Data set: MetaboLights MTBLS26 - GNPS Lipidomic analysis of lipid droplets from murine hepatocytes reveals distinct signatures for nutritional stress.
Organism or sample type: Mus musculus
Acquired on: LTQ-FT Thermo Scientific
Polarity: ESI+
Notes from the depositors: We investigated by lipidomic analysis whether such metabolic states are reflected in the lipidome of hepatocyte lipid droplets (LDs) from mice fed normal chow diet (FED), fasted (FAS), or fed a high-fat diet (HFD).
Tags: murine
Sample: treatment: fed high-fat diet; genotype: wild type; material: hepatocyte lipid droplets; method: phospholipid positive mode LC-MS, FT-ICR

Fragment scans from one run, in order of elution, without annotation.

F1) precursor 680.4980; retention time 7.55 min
<peaks>
{381.4060, 29}
{383.2897, 77}
{407.2190, 51}
{437.6761, 8}
{453.4531, 11}
{463.3122, 7}
{477.2831, 13}
{491.3562, 11}
{547.3974, 7}
{549.4507, 10}
{575.4030, 44}
{611.9243, 12}
{622.3083, 100}
{634.6827, 9}
{645.5150, 17}
{662.7614, 14}
{663.5057, 16}
{671.2356, 8}
</peaks>

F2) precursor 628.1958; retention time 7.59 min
<peaks>
{207.1022, 12}
{222.9843, 38}
{328.1292, 12}
{354.2512, 10}
{355.2031, 100}
{370.3858, 14}
{371.0760, 35}
{438.4174, 9}
{439.4490, 24}
{444.9319, 26}
{453.3931, 14}
{466.5118, 8}
{467.2560, 22}
{560.2371, 9}
{592.6832, 49}
{609.9023, 14}
{610.6021, 17}
{611.4055, 28}
</peaks>

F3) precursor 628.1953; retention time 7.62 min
<peaks>
{207.0969, 19}
{223.0717, 52}
{327.1601, 12}
{330.1954, 7}
{355.1650, 100}
{371.0215, 74}
{428.0569, 14}
{429.0957, 7}
{439.2607, 24}
{445.0473, 41}
{467.3733, 22}
{480.4044, 16}
{559.8552, 23}
{582.2405, 9}
{592.7048, 61}
{609.6268, 9}
{610.4426, 23}
{611.1734, 10}
</peaks>

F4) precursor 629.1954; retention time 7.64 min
<peaks>
{223.0348, 5}
{325.1071, 3}
{329.1708, 3}
{355.1592, 100}
{356.1156, 11}
{371.0225, 9}
{372.0689, 14}
{373.1813, 3}
{439.4003, 15}
{446.0129, 6}
{453.3805, 17}
{467.3950, 26}
{479.1676, 4}
{560.9010, 3}
{583.4214, 3}
{593.5889, 17}
{610.5624, 7}
{611.4105, 10}
</peaks>

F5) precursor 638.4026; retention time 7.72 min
<peaks>
{184.0574, 67}
{185.1775, 19}
{186.1739, 7}
{198.1983, 3}
{339.3411, 1}
{341.1580, 8}
{365.3696, 2}
{373.2668, 1}
{424.2364, 2}
{438.1351, 3}
{439.2901, 37}
{453.3052, 62}
{579.9803, 100}
{580.5206, 13}
{595.2289, 1}
{602.5280, 1}
{620.6523, 3}
{621.4311, 3}
</peaks>

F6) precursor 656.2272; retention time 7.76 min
<peaks>
{207.1031, 10}
{222.9769, 32}
{267.0543, 4}
{296.9032, 2}
{354.9536, 46}
{356.1973, 10}
{370.8927, 100}
{381.3799, 4}
{382.2637, 2}
{383.2385, 8}
{429.1012, 4}
{444.8717, 31}
{466.2939, 4}
{467.3313, 6}
{494.3340, 4}
{588.3642, 2}
{592.6224, 9}
{638.4802, 6}
</peaks>

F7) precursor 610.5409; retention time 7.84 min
<peaks>
{221.1382, 8}
{267.0181, 10}
{280.9989, 12}
{313.1879, 24}
{315.3136, 2}
{337.3039, 7}
{339.3519, 2}
{354.9713, 100}
{371.1304, 6}
{405.0017, 1}
{421.3551, 1}
{465.3776, 1}
{486.4964, 3}
{541.7185, 2}
{575.4775, 15}
{576.7217, 1}
{592.5396, 3}
{593.2763, 6}
</peaks>

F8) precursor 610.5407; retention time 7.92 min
<peaks>
{221.1674, 4}
{267.0032, 9}
{269.2017, 1}
{281.0615, 10}
{313.3110, 23}
{337.2412, 12}
{339.0476, 3}
{354.9579, 100}
{356.0331, 4}
{370.9211, 4}
{414.8647, 1}
{441.3019, 3}
{486.5347, 6}
{575.3828, 19}
{577.0925, 1}
{592.5252, 2}
{593.2983, 9}
</peaks>

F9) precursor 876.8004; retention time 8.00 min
<peaks>
{313.2830, 2}
{564.4175, 2}
{576.4693, 13}
{577.4086, 100}
{578.4236, 7}
{579.5504, 13}
{602.3117, 10}
{603.4660, 74}
{604.6744, 1}
{605.6860, 1}
{704.8647, 2}
{859.6096, 32}
</peaks>

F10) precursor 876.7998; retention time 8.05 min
<peaks>
{575.4847, 8}
{576.6860, 17}
{577.4245, 100}
{578.5798, 4}
{579.5737, 9}
{601.4470, 2}
{602.5071, 19}
{603.4119, 67}
{605.1107, 2}
{750.2285, 1}
{841.7545, 3}
{859.6657, 43}
</peaks>

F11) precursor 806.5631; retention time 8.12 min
<peaks>
{264.3256, 7}
{305.1863, 2}
{464.2897, 57}
{479.2781, 3}
{482.0898, 14}
{506.4633, 5}
{507.3443, 14}
{509.4580, 5}
{533.3526, 2}
{534.3190, 2}
{602.5587, 3}
{626.5443, 2}
{669.8584, 2}
{737.5956, 5}
{747.0912, 2}
{760.8663, 2}
{787.8307, 9}
{788.4529, 100}
</peaks>

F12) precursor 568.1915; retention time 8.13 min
<peaks>
{163.1840, 8}
{265.3225, 6}
{269.1366, 4}
{296.9605, 4}
{299.3297, 4}
{355.2307, 4}
{368.4294, 12}
{370.9352, 68}
{485.9463, 4}
{499.3195, 5}
{500.1771, 6}
{519.1661, 100}
{522.8718, 5}
{524.5468, 8}
{532.5835, 4}
{549.1884, 7}
{550.1310, 8}
{551.2797, 6}
</peaks>

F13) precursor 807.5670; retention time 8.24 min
<peaks>
{464.2603, 13}
{465.3326, 17}
{482.0969, 9}
{505.4487, 3}
{507.4596, 16}
{509.3568, 3}
{533.1966, 4}
{533.7392, 4}
{534.7896, 3}
{577.4626, 4}
{602.5884, 2}
{607.4400, 3}
{627.4570, 3}
{644.4452, 3}
{645.3926, 4}
{738.9406, 8}
{789.4582, 100}
{790.5649, 3}
</peaks>

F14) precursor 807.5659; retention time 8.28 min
<peaks>
{265.2264, 3}
{447.0514, 2}
{464.3431, 14}
{465.1172, 12}
{465.6805, 8}
{479.5550, 2}
{481.7326, 3}
{483.0728, 7}
{506.1412, 2}
{507.4329, 14}
{509.3682, 3}
{510.2872, 3}
{533.3954, 5}
{586.5048, 2}
{739.0355, 4}
{761.1388, 4}
{771.7318, 2}
{789.3472, 100}
</peaks>

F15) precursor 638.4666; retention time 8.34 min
<peaks>
{168.0574, 3}
{184.0495, 100}
{185.0296, 36}
{186.0569, 21}
{339.2698, 1}
{341.1974, 8}
{359.1531, 3}
{365.3388, 2}
{373.2145, 6}
{424.2491, 4}
{438.1687, 15}
{439.3543, 3}
{453.3487, 3}
{595.3842, 5}
{603.4142, 3}
{621.3010, 3}
</peaks>

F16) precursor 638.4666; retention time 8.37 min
<peaks>
{167.9565, 3}
{184.0662, 100}
{185.0757, 32}
{186.0223, 16}
{245.2498, 1}
{263.1713, 1}
{341.2986, 5}
{359.1557, 2}
{365.2907, 2}
{373.1973, 5}
{416.2078, 2}
{424.2173, 5}
{438.1695, 15}
{439.3026, 3}
{453.4560, 2}
{595.3033, 5}
{603.3708, 2}
{621.3282, 2}
</peaks>

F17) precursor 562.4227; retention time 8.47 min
<peaks>
{283.1348, 1}
{464.4044, 24}
{493.4869, 4}
{494.7579, 2}
{544.2010, 100}
{544.8370, 10}
</peaks>

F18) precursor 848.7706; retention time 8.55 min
<peaks>
{263.3234, 2}
{313.3754, 3}
{548.6069, 1}
{549.4122, 16}
{550.5332, 2}
{551.4185, 31}
{574.5005, 3}
{575.3957, 100}
{576.5107, 3}
{577.5067, 27}
{603.5668, 5}
{742.5262, 1}
{780.1304, 2}
{813.4917, 3}
{831.4870, 10}
</peaks>

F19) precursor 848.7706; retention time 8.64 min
<peaks>
{263.2574, 1}
{313.3735, 2}
{549.3762, 19}
{550.4265, 2}
{551.3690, 32}
{574.5191, 2}
{575.3646, 100}
{576.6594, 1}
{577.4145, 21}
{603.5951, 4}
{780.2175, 2}
{813.5383, 2}
{831.5711, 12}
</peaks>

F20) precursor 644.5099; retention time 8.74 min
<peaks>
{275.1389, 3}
{342.8182, 2}
{369.1818, 2}
{370.0342, 5}
{371.2636, 21}
{439.1818, 1}
{440.2319, 3}
{444.2236, 6}
{464.3741, 33}
{469.4984, 5}
{491.0909, 2}
{525.7273, 3}
{576.1676, 12}
{585.2680, 23}
{617.4546, 2}
{626.4442, 100}
{627.4716, 10}
</peaks>

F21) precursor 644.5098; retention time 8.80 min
<peaks>
{271.3251, 3}
{277.3185, 4}
{369.2150, 4}
{371.1913, 14}
{460.4546, 2}
{464.4245, 13}
{469.3205, 4}
{482.2988, 9}
{483.6785, 6}
{508.8690, 3}
{518.8276, 9}
{575.7696, 3}
{576.6385, 7}
{585.3295, 5}
{586.3206, 4}
{600.5455, 1}
{609.2338, 3}
{626.4323, 100}
</peaks>

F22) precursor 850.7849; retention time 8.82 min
<peaks>
{535.2662, 1}
{550.2819, 2}
{551.3990, 40}
{553.6272, 5}
{575.4552, 3}
{576.4859, 13}
{577.4506, 100}
{578.5405, 1}
{579.4909, 4}
{591.4969, 1}
{714.7459, 1}
{782.1368, 2}
{787.3228, 1}
{833.6366, 20}
</peaks>

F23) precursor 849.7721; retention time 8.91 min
<peaks>
{548.9337, 2}
{549.5309, 13}
{550.5585, 13}
{551.3898, 18}
{552.5222, 29}
{575.4351, 56}
{576.3865, 100}
{577.4711, 11}
{578.5801, 17}
{603.6343, 1}
{604.4576, 4}
{707.1412, 1}
{713.7364, 2}
{792.6352, 1}
{802.6825, 1}
{814.7239, 1}
{832.5217, 11}
</peaks>

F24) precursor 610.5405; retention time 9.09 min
<peaks>
{221.0404, 4}
{267.0184, 7}
{281.0224, 9}
{313.3064, 14}
{337.1500, 7}
{339.1329, 1}
{354.9903, 100}
{370.9784, 9}
{415.1437, 2}
{435.4851, 2}
{575.5489, 15}
{576.7380, 4}
{592.5558, 6}
{593.3455, 4}
</peaks>

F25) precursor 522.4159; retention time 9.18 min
<peaks>
{149.1039, 1}
{201.0770, 100}
{203.1128, 10}
{221.0775, 1}
{259.1119, 3}
{269.3252, 18}
{282.0587, 3}
{287.1483, 53}
{361.2232, 26}
{436.8364, 2}
{453.8474, 2}
{459.1537, 3}
{477.2599, 1}
{487.2829, 26}
{503.5976, 2}
{504.2175, 4}
{505.2465, 92}
{505.9199, 3}
</peaks>

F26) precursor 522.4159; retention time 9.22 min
<peaks>
{162.8125, 1}
{189.1633, 2}
{201.0865, 100}
{203.2066, 6}
{239.1852, 1}
{259.2745, 1}
{266.1748, 1}
{282.1020, 2}
{283.0586, 1}
{287.1972, 40}
{361.2354, 26}
{394.7367, 1}
{453.8050, 5}
{458.9407, 8}
{487.2973, 31}
{505.2062, 91}
</peaks>

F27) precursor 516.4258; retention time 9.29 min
<peaks>
{327.2689, 5}
{341.2664, 3}
{355.2319, 10}
{387.3721, 7}
{397.2320, 2}
{409.1929, 3}
{415.1798, 100}
{448.5085, 9}
{453.3047, 5}
{458.2928, 3}
{460.2232, 2}
{463.1770, 3}
{470.8349, 43}
{471.4332, 20}
{480.3567, 4}
{481.0153, 16}
{481.5694, 11}
{498.9463, 10}
</peaks>

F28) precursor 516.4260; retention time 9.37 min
<peaks>
{227.2727, 2}
{243.2292, 6}
{275.1450, 4}
{311.2259, 5}
{327.3738, 13}
{341.4056, 5}
{358.8023, 5}
{387.2792, 15}
{415.2457, 100}
{447.9007, 14}
{448.8582, 4}
{458.4598, 10}
{463.2309, 3}
{469.8489, 14}
{470.4077, 5}
{471.0966, 74}
{481.3535, 61}
{499.1440, 3}
</peaks>

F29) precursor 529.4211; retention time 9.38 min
<peaks>
{255.1384, 17}
{258.1347, 11}
{293.2388, 12}
{329.3269, 11}
{340.0142, 21}
{376.9214, 29}
{385.2371, 21}
{392.6543, 15}
{393.1818, 6}
{408.4103, 10}
{423.0909, 7}
{425.2206, 11}
{460.3677, 36}
{460.9153, 55}
{471.2328, 11}
{493.3183, 9}
{494.3712, 100}
{511.9163, 34}
</peaks>

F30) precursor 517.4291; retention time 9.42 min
<peaks>
{227.2609, 18}
{327.3711, 28}
{339.4153, 10}
{348.2727, 5}
{366.7703, 9}
{380.9123, 18}
{415.3453, 19}
{416.0928, 82}
{430.1818, 4}
{443.3636, 5}
{448.9099, 100}
{450.0059, 26}
{459.4166, 15}
{471.4998, 27}
{472.0490, 12}
{482.1818, 4}
{498.3647, 14}
{499.4692, 63}
</peaks>

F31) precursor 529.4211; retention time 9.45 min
<peaks>
{193.0909, 5}
{227.0566, 10}
{263.3250, 9}
{310.9863, 32}
{329.0506, 7}
{363.2771, 16}
{384.2685, 16}
{385.2913, 40}
{392.8181, 13}
{402.9007, 16}
{443.9849, 7}
{460.2727, 4}
{460.8569, 71}
{461.7892, 26}
{473.0936, 13}
{482.8604, 12}
{494.3257, 100}
{511.3116, 24}
</peaks>

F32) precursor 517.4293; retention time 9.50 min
<peaks>
{205.0395, 11}
{313.0417, 11}
{327.3162, 10}
{328.2360, 42}
{380.7709, 28}
{388.2727, 5}
{411.4546, 5}
{416.2406, 86}
{432.3163, 20}
{434.7625, 13}
{449.0132, 38}
{454.0457, 8}
{459.0143, 16}
{471.1607, 21}
{472.2453, 100}
{482.4040, 14}
{499.5186, 66}
{500.1818, 5}
</peaks>

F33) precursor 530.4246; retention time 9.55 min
<peaks>
{245.1425, 14}
{256.9634, 14}
{341.2281, 11}
{355.2854, 21}
{359.0008, 15}
{385.2309, 10}
{393.7115, 31}
{394.7693, 15}
{411.3273, 18}
{412.1483, 10}
{439.4151, 9}
{461.6828, 12}
{462.7646, 22}
{467.3192, 18}
{485.4298, 24}
{495.3671, 100}
{512.4623, 17}
{513.1801, 12}
</peaks>

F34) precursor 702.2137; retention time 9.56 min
<peaks>
{184.1297, 100}
{222.9196, 38}
{297.0401, 31}
{308.9600, 14}
{313.9576, 13}
{371.0392, 22}
{402.4133, 16}
{423.0491, 9}
{429.0526, 58}
{444.8542, 55}
{469.2278, 10}
{510.1378, 10}
{517.6823, 12}
{633.7658, 9}
{639.5945, 14}
{666.5651, 30}
{682.3104, 11}
{685.2175, 36}
</peaks>

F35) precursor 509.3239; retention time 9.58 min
<peaks>
{171.0473, 17}
{227.1675, 33}
{327.0000, 5}
{337.0963, 37}
{404.3232, 14}
{407.3636, 6}
{440.9261, 100}
{446.0986, 23}
{460.0909, 6}
{462.4546, 7}
{462.9641, 76}
{463.4887, 36}
{464.4495, 25}
{477.0000, 8}
{490.1811, 18}
{491.5264, 27}
</peaks>

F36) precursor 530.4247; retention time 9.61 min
<peaks>
{151.0399, 23}
{264.2180, 18}
{270.9091, 8}
{341.3409, 69}
{355.3208, 18}
{359.1496, 62}
{363.3636, 7}
{364.1473, 17}
{393.8988, 37}
{394.8937, 26}
{453.2257, 23}
{462.0303, 53}
{462.6998, 65}
{485.2060, 19}
{495.4231, 100}
{510.2246, 17}
{513.1017, 62}
{520.9567, 22}
</peaks>

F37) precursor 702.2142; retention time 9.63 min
<peaks>
{184.1764, 43}
{222.9993, 17}
{281.1833, 41}
{343.2354, 11}
{354.8329, 16}
{370.9221, 32}
{408.2180, 8}
{429.1577, 76}
{445.0104, 59}
{451.7804, 13}
{493.4064, 8}
{518.9548, 8}
{540.5073, 9}
{640.0544, 8}
{665.6875, 10}
{666.5038, 100}
{684.3714, 19}
{685.4363, 83}
</peaks>

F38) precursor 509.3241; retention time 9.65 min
<peaks>
{205.1818, 3}
{217.1818, 4}
{225.9636, 9}
{227.1356, 13}
{237.0794, 18}
{244.8696, 8}
{249.0909, 3}
{279.1432, 10}
{296.8182, 5}
{349.0396, 8}
{372.6801, 8}
{440.6717, 34}
{445.4546, 3}
{463.0197, 100}
{464.0666, 33}
{464.9091, 3}
{491.3516, 52}
{500.0501, 8}
</peaks>

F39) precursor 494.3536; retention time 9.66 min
<peaks>
{327.1961, 15}
{328.1896, 32}
{348.6695, 1}
{349.2300, 46}
{350.1729, 100}
</peaks>

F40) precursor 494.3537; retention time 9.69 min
<peaks>
{327.2272, 15}
{328.1862, 30}
{349.1969, 46}
{350.1633, 100}
</peaks>

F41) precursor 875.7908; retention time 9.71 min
<peaks>
{263.2764, 3}
{575.5200, 30}
{576.4162, 41}
{577.3516, 23}
{578.5013, 35}
{601.3920, 39}
{602.4978, 87}
{604.4100, 2}
{625.2349, 2}
{631.5550, 3}
{840.5021, 2}
{858.5959, 100}
</peaks>

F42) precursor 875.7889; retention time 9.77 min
<peaks>
{263.0585, 2}
{406.0462, 3}
{491.0910, 4}
{546.4915, 3}
{575.5728, 40}
{576.4736, 51}
{577.4239, 25}
{578.3429, 32}
{578.8800, 12}
{592.3145, 3}
{601.4548, 55}
{602.5402, 100}
{604.3146, 2}
{620.8182, 1}
{829.7273, 1}
{840.2756, 10}
{840.8443, 13}
{858.6573, 97}
</peaks>

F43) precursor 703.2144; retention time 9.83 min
<peaks>
{184.1810, 100}
{310.3202, 5}
{356.1324, 6}
{363.3636, 2}
{401.4915, 5}
{430.0853, 6}
{445.0525, 5}
{446.0610, 11}
{566.9021, 10}
{576.7740, 7}
{597.3583, 8}
{634.6924, 27}
{656.7722, 4}
{667.1379, 9}
{667.7304, 18}
{685.2294, 44}
{686.1782, 21}
{686.8732, 5}
</peaks>

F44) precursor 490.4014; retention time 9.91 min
<peaks>
{327.1867, 32}
{328.2222, 73}
{329.2014, 100}
</peaks>

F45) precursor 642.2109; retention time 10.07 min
<peaks>
{223.0920, 21}
{266.8350, 9}
{341.2934, 22}
{342.3653, 12}
{355.0845, 59}
{368.3181, 11}
{369.2110, 22}
{370.4079, 16}
{371.0624, 48}
{429.0298, 10}
{445.0088, 26}
{466.4088, 7}
{467.5008, 10}
{592.5661, 100}
{593.2132, 7}
{606.7853, 22}
{623.4879, 5}
{624.4364, 5}
</peaks>

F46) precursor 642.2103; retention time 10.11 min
<peaks>
{223.0698, 16}
{341.3327, 14}
{342.2723, 13}
{354.9872, 45}
{367.0974, 6}
{369.1310, 15}
{370.2881, 3}
{371.0152, 54}
{444.9234, 10}
{453.4672, 12}
{480.1704, 3}
{556.7219, 3}
{578.3347, 4}
{591.7672, 7}
{592.7009, 100}
{595.9592, 2}
{606.9443, 12}
{624.7121, 7}
</peaks>

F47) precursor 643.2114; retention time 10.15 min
<peaks>
{327.3844, 8}
{354.9728, 22}
{356.0324, 25}
{368.2411, 6}
{369.2783, 100}
{370.2307, 17}
{371.0670, 18}
{371.9340, 23}
{445.1638, 13}
{445.9892, 18}
{453.3680, 16}
{467.3439, 23}
{569.4993, 8}
{574.9205, 8}
{593.5939, 79}
{607.3350, 8}
{608.0316, 18}
{625.5500, 10}
</peaks>

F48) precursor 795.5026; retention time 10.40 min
<peaks>
{466.4497, 9}
{477.3184, 8}
{493.3486, 54}
{494.5806, 34}
{495.4370, 74}
{496.3545, 9}
{521.4016, 100}
{522.4439, 18}
{523.4010, 22}
{577.4448, 19}
{590.9522, 9}
{598.4964, 9}
{605.5844, 18}
{658.6380, 10}
{717.6489, 17}
{726.7216, 22}
{737.0351, 8}
{759.8489, 14}
</peaks>

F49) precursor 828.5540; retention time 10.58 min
<peaks>
{184.0596, 43}
{500.5002, 6}
{518.3065, 18}
{526.4194, 24}
{548.5067, 14}
{550.3514, 45}
{563.6738, 6}
{568.2761, 10}
{643.5557, 14}
{687.2839, 16}
{729.3607, 8}
{767.9055, 42}
{768.5250, 100}
{769.2973, 35}
{783.4592, 9}
{809.5049, 10}
{810.4748, 18}
{819.9069, 10}
</peaks>

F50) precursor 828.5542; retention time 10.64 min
<peaks>
{184.1871, 23}
{274.1245, 3}
{421.4052, 7}
{500.0418, 3}
{518.2173, 7}
{534.3145, 4}
{548.1879, 8}
{550.3322, 11}
{643.4550, 16}
{644.3296, 20}
{645.0021, 5}
{722.6824, 3}
{741.6318, 4}
{759.8293, 3}
{768.3333, 100}
{769.3670, 25}
{785.4695, 5}
{810.6730, 8}
</peaks>

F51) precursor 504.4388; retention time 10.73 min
<peaks>
{221.2259, 3}
{234.2866, 3}
{281.0380, 18}
{282.1107, 9}
{304.2708, 2}
{317.0110, 3}
{327.3302, 7}
{328.2734, 14}
{329.2045, 14}
{341.1856, 12}
{342.1192, 41}
{343.1870, 32}
{416.0039, 7}
{418.7635, 3}
{435.8445, 18}
{437.0094, 5}
{469.4557, 4}
{486.3573, 100}
</peaks>

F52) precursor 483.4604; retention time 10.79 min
<peaks>
{201.1712, 10}
{227.2305, 2}
{265.2693, 2}
{283.2397, 2}
{339.2023, 17}
{414.7575, 4}
{465.2920, 100}
{466.2747, 1}
</peaks>

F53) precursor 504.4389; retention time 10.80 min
<peaks>
{222.0902, 5}
{270.8357, 3}
{281.0642, 20}
{282.1433, 23}
{327.2075, 9}
{328.2462, 11}
{329.1747, 8}
{341.3010, 9}
{342.3472, 28}
{343.2634, 24}
{416.0259, 3}
{418.8180, 5}
{435.7495, 14}
{456.5520, 3}
{469.2887, 4}
{485.5306, 4}
{486.3391, 100}
{487.2488, 3}
</peaks>

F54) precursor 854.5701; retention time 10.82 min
<peaks>
{526.4058, 12}
{544.4476, 3}
{550.2950, 15}
{552.7155, 4}
{568.2143, 10}
{578.6414, 3}
{579.5020, 4}
{580.5155, 7}
{591.2806, 16}
{629.5435, 2}
{631.1577, 9}
{671.4688, 10}
{700.3742, 3}
{767.3391, 7}
{786.3477, 100}
{794.5775, 11}
{795.4966, 10}
{836.1879, 6}
</peaks>

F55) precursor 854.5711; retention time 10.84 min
<peaks>
{526.3452, 20}
{527.4034, 2}
{533.3633, 3}
{544.3970, 5}
{550.3367, 16}
{552.3545, 5}
{568.3242, 13}
{580.0141, 9}
{580.6354, 5}
{591.1930, 10}
{600.0334, 4}
{671.4808, 6}
{766.5161, 9}
{767.3156, 10}
{786.3207, 100}
{794.3576, 15}
{795.3237, 3}
{845.8062, 5}
</peaks>

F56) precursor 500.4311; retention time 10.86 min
<peaks>
{201.0804, 34}
{339.1803, 33}
{431.7878, 2}
{432.7879, 1}
{465.3328, 74}
{483.2753, 100}
</peaks>

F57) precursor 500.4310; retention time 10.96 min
<peaks>
{201.2057, 25}
{339.3115, 19}
{432.9603, 1}
{464.8166, 3}
{465.3194, 43}
{481.9833, 2}
{483.1318, 100}
</peaks>

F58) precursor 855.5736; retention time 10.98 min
<peaks>
{283.1521, 13}
{303.0225, 11}
{468.9511, 4}
{526.3661, 12}
{527.4058, 19}
{544.3481, 9}
{545.2436, 9}
{568.3768, 14}
{569.3550, 17}
{599.6637, 4}
{670.2651, 5}
{718.7836, 3}
{768.6760, 4}
{786.4904, 3}
{787.4416, 100}
{795.6512, 12}
{796.4200, 7}
{808.6821, 3}
</peaks>

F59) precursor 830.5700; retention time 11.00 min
<peaks>
{208.1494, 19}
{502.2936, 16}
{520.2161, 9}
{526.4317, 17}
{550.3366, 31}
{565.2676, 10}
{605.1687, 39}
{623.6031, 22}
{645.3375, 100}
{684.6009, 7}
{685.4402, 29}
{714.4611, 10}
{743.4933, 58}
{770.3212, 46}
{771.2036, 11}
{784.4705, 14}
{795.6841, 8}
{812.3225, 12}
</peaks>

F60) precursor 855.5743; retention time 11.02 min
<peaks>
{283.0984, 6}
{303.0212, 12}
{526.3465, 11}
{527.3193, 22}
{550.3793, 9}
{551.5143, 10}
{567.9733, 30}
{568.5399, 24}
{569.4501, 21}
{581.5360, 6}
{599.4049, 4}
{718.6870, 4}
{768.5237, 11}
{786.7351, 9}
{787.4596, 100}
{795.2485, 29}
{819.6851, 5}
{837.6896, 3}
</peaks>
